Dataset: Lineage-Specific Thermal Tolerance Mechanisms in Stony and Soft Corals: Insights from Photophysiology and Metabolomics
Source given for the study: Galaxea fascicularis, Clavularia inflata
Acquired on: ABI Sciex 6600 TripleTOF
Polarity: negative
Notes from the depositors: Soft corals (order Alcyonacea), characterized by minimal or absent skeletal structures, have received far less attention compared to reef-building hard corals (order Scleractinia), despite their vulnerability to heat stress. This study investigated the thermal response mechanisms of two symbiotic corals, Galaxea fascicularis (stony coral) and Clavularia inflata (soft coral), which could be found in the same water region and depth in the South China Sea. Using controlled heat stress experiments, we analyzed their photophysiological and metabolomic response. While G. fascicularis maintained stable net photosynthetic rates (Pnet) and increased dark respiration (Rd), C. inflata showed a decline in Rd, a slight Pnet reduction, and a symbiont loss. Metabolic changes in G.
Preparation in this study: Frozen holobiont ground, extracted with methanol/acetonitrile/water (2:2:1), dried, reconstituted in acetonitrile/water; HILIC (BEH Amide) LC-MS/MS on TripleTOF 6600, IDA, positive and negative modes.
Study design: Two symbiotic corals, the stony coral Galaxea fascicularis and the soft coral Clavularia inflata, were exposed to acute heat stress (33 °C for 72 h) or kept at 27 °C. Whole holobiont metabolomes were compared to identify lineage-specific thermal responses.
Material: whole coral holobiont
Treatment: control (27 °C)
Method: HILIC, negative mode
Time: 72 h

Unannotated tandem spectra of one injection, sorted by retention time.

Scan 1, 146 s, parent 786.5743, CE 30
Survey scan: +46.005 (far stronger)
255.2343;12.66
281.2418;13.29
305.2095;9.23
583.4692;25.51
583.4875;6.38
750.5581;50.63
786.5692;100.00

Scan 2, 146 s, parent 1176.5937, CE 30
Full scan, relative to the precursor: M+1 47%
168.0333;6.35
218.0253;22.97
862.6010;6.40
862.6422;6.40
931.5497;8.31
993.5316;100.00

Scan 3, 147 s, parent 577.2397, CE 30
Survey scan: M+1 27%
144.0678;5.23
253.0865;11.56
281.1788;4.87
299.0414;5.03
299.0567;7.54
436.2798;15.17
462.2975;100.00
462.3222;12.50
490.2868;19.31
550.2928;17.05
550.3220;54.54
577.2376;10.47

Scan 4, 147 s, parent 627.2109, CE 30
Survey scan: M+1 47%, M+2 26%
551.1895;8.22
553.3242;1.27
595.1672;2.19
595.1937;4.82
627.2115;100.00

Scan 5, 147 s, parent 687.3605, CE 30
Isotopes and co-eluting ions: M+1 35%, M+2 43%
439.2496;9.09
624.3729;55.18
624.4055;6.51
627.2094;31.15
651.3790;100.00
651.4224;4.43

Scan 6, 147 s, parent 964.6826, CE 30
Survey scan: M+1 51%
275.2083;8.84
301.2192;13.22
327.2321;6.89
397.1315;4.55
476.3488;4.99
598.1390;9.31
661.4817;5.87
661.5088;9.80
802.5561;29.13
842.6129;13.27
842.6429;22.11
874.6488;46.17
890.5784;9.09
890.6467;100.00
904.6505;54.98
904.6763;5.73
904.7047;17.18
957.5817;11.79
964.6768;59.13

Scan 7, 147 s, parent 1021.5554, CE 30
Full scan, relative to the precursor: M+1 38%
61.9885;8.15
302.2027;0.58
327.2328;2.84
379.1280;2.18
658.3383;0.86
683.3654;2.34
707.3435;0.89
707.3814;1.64
961.5483;0.69
961.5730;7.10
961.5984;4.81
961.6411;1.56
983.5739;0.70
1018.3111;1.07
1021.5508;100.00

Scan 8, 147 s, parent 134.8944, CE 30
99.9268;100.00

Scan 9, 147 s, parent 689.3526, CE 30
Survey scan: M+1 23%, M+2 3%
168.0274;4.55
624.3577;5.84
629.2153;23.47
651.3816;100.00
653.3792;11.96

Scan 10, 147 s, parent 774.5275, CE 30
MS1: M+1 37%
293.1767;3.66
325.1945;6.43
325.2057;5.14
724.5363;0.96
774.5346;100.00

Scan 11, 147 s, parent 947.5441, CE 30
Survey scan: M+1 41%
633.3657;1.84
887.5569;5.09
887.5972;2.18
947.5408;100.00

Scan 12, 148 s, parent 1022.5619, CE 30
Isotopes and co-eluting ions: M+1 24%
61.9898;5.89
327.2328;1.09
379.1225;1.56
398.1402;1.60
708.3420;3.74
725.3889;2.43
726.3751;2.16
962.5124;0.62
962.5751;2.80
962.6084;4.67
1022.5517;100.00
1022.5724;48.71

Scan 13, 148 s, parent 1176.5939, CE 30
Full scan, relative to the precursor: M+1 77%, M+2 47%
168.0352;7.30
218.0261;13.76
993.4968;16.27
993.5374;100.00
1022.5757;4.91

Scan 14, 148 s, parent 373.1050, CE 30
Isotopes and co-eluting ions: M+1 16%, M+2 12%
57.9779;21.31
59.0148;75.24
166.0123;54.10
212.0531;40.77
246.0506;65.87
319.0674;50.00
319.1000;100.00

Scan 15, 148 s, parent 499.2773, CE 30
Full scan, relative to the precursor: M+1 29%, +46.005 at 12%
130.0815;20.42
173.0631;5.89
197.0921;65.97
425.2424;87.70
427.2939;46.26
453.2386;38.11
463.3677;38.53
499.2816;100.00

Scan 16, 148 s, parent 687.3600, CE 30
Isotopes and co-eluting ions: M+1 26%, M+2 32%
624.3185;5.33
624.3629;24.43
624.3842;36.65
624.4118;7.46
649.3043;5.44
651.3880;100.00
687.3518;21.80

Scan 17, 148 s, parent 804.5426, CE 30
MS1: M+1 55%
281.2430;10.33
716.4567;15.03
730.5787;99.41
752.5600;22.36
754.5808;31.84
772.4955;7.05
772.5222;9.06
804.5431;100.00

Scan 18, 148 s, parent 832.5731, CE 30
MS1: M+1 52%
345.2415;0.79
363.2551;1.16
413.2911;0.97
418.2676;1.00
744.4815;4.67
758.5994;1.11
780.5880;1.94
782.5450;1.02
782.5895;0.95
800.5417;18.02
832.5734;100.00

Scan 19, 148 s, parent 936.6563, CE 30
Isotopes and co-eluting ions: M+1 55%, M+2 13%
222.0552;7.39
447.3105;4.37
448.3204;15.31
589.4247;9.03
633.4477;6.24
633.4768;9.36
651.3513;4.22
743.5221;5.63
774.5345;91.36
814.5997;43.31
814.6268;7.07
830.5996;14.28
832.5636;27.42
832.5821;12.51
846.6155;24.63
846.6408;18.03
862.6196;100.00
876.6511;90.62
876.6833;8.56
936.6490;54.79

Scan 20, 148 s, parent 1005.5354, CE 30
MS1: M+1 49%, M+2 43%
301.2225;0.97
397.1406;2.04
683.3647;1.95
945.5748;0.57
969.5532;1.16
1005.5384;100.00

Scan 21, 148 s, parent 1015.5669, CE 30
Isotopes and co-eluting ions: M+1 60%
301.2199;5.95
397.1340;23.50
415.1406;5.04
653.3115;4.38
681.3571;10.44
699.3592;100.00
832.5750;6.32
832.5953;4.63
955.5474;26.12

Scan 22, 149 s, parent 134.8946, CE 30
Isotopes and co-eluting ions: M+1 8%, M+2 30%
99.9266;100.00
134.8955;39.58

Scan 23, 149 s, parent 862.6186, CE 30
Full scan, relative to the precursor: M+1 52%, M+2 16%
321.2306;1.17
345.2346;0.73
363.2568;0.75
381.2605;1.28
448.3133;4.15
732.5104;1.42
774.5172;3.27
774.5423;2.37
802.5215;0.74
812.5735;3.35
812.6467;2.80
830.5826;11.87
830.6372;1.51
862.6225;100.00

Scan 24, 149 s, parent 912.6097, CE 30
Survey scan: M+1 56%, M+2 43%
743.5210;8.70
828.6200;9.19
862.6200;100.00
912.6130;50.20

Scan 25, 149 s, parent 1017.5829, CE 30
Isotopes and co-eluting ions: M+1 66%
275.2016;15.39
301.2177;25.27
379.1241;16.41
397.1350;31.67
655.3384;39.72
673.3441;17.29
681.3539;44.31
699.3602;27.56
701.3727;4.43
957.5596;100.00
993.5432;35.82

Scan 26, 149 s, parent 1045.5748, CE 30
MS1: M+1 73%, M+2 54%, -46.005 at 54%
275.2017;1.11
301.2152;0.70
379.1371;0.78
397.1330;1.87
655.3154;0.95
673.3284;1.05
681.3452;2.45
699.3673;1.42
707.3789;1.43
709.3520;0.54
726.3990;0.54
862.5899;0.59
862.6199;0.59
957.5660;9.56
985.5680;1.90
985.5970;3.16
1045.5729;100.00

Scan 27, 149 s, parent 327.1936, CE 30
114.0563;100.00
141.0959;14.36
194.1173;33.67

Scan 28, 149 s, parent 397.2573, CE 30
59.0153;28.91
69.0370;6.95
149.0913;10.21
347.2623;31.18
397.2556;100.00

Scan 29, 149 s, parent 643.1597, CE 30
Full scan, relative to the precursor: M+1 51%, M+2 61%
531.1673;96.09
549.1779;4.80
563.1840;4.86
563.2037;5.69
575.1500;4.35
607.1841;67.77
643.1594;100.00

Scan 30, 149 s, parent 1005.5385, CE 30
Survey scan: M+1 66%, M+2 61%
993.5112;8.52
993.5461;54.54
1005.5397;100.00

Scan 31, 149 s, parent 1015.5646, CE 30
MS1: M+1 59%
273.1873;6.41
301.2167;8.70
397.1323;33.42
415.1474;4.26
653.3260;7.50
671.3419;6.32
681.3553;12.31
699.3582;100.00
955.5526;31.10
1005.5358;7.57

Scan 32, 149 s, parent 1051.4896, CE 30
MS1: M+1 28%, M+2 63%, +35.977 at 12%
92.9274;100.00
94.9239;26.25
1015.4755;19.80
1015.5005;72.61
1015.5403;19.80
1015.5591;6.60

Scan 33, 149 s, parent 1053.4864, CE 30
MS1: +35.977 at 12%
92.9299;49.93
94.9244;99.27
96.9217;10.74
144.8663;6.56
1015.5246;43.43
1017.5171;100.00

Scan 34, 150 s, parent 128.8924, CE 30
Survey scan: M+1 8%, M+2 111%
41.0039;100.00

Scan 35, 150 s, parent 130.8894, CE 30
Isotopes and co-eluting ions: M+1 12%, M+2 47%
130.8878;100.00

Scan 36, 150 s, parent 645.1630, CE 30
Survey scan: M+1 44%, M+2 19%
448.2982;2.59
485.3001;8.79
505.1706;3.17
531.1686;58.94
533.1694;46.41
563.1863;3.58
565.1998;4.69
565.2475;8.07
607.1858;27.39
609.1903;30.20
645.1627;100.00

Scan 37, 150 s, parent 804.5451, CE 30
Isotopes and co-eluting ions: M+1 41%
305.2399;1.74
335.2217;2.43
353.2297;1.87
436.2854;2.08
531.1567;2.29
645.1560;5.90
716.4405;9.32
716.4692;6.21
730.5391;2.69
730.5743;11.65
752.5721;21.83
754.5713;30.05
772.5164;20.28
772.5678;2.76
804.5492;100.00

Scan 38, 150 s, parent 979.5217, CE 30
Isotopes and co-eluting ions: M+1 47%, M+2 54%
275.2009;0.64
379.1351;0.60
655.3375;3.25
667.3519;0.60
673.3286;1.20
919.5143;0.70
943.5414;1.42
976.3950;2.40
979.5238;100.00

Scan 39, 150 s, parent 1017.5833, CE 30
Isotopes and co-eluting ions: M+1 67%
275.2010;16.00
301.2170;27.83
379.1227;10.55
397.1361;26.66
655.3322;43.46
673.3414;14.47
681.3517;41.97
699.3609;28.44
957.5645;100.00

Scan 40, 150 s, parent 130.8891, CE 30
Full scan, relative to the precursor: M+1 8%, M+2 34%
130.8904;100.00

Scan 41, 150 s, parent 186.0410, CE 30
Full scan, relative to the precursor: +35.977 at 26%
41.9977;100.00

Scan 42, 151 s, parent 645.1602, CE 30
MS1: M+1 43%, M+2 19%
485.2968;7.19
505.1677;5.15
531.1681;51.95
533.1675;48.80
535.2014;3.83
565.1966;4.75
565.2497;4.40
607.1794;32.81
609.1902;34.28
645.1633;100.00

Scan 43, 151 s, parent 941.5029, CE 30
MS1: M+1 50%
379.1238;0.98
397.1316;0.61
629.3301;0.58
645.1432;0.59
891.6354;1.38
905.5272;1.16
941.5021;100.00

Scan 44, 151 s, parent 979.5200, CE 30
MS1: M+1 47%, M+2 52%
967.5267;40.58
979.5232;100.00

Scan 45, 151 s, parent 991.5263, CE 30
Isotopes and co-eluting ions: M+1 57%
397.1347;1.17
655.3307;1.25
673.3497;0.51
699.3580;1.84
931.5518;2.13
988.3495;0.51
991.5229;100.00

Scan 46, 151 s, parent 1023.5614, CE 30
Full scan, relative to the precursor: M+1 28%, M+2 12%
963.6072;4.43
991.5062;40.60
991.5339;74.07
1023.5594;100.00

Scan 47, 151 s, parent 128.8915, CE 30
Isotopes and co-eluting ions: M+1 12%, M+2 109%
55.0189;22.66
67.0156;100.00

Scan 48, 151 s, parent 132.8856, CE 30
97.9317;100.00
132.8829;77.65

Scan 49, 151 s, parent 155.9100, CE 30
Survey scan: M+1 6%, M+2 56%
61.9891;100.00

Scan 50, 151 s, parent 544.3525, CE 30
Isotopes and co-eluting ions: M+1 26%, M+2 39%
492.3418;8.28
494.3589;100.00

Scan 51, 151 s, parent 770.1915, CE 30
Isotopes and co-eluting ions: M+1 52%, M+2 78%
658.1398;12.24
734.2166;100.00

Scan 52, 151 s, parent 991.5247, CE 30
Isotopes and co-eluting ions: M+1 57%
275.2006;0.65
397.1335;1.22
655.3311;1.47
673.3473;0.82
699.3616;1.47
931.5427;2.55
967.5260;1.61
991.5233;100.00

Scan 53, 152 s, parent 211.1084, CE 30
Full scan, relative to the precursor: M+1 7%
57.9769;9.89
78.0096;6.88
124.0173;100.00
125.0246;11.61
130.0898;38.50
175.0499;17.19

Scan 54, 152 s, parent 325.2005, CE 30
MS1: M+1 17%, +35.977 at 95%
181.1199;100.00

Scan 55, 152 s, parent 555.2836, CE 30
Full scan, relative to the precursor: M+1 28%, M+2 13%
225.0069;0.85
555.2874;100.00

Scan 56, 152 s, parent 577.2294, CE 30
462.3006;16.72
550.3169;17.04
555.2924;100.00

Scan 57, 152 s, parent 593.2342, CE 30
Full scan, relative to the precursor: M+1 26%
253.0910;100.00
593.2312;83.50

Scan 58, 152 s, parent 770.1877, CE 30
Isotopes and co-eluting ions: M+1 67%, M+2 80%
622.1710;4.79
658.1436;12.79
734.2122;100.00

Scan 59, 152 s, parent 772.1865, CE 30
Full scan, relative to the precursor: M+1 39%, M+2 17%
622.1666;4.13
659.1639;9.03
660.1481;30.79
734.2142;95.21
736.2097;100.00

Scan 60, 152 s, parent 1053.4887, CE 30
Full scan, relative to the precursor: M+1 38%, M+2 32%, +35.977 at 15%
92.9275;5.06
94.9246;28.08
965.5135;100.00
1015.5016;12.26
1017.4791;8.93
1017.5064;5.02
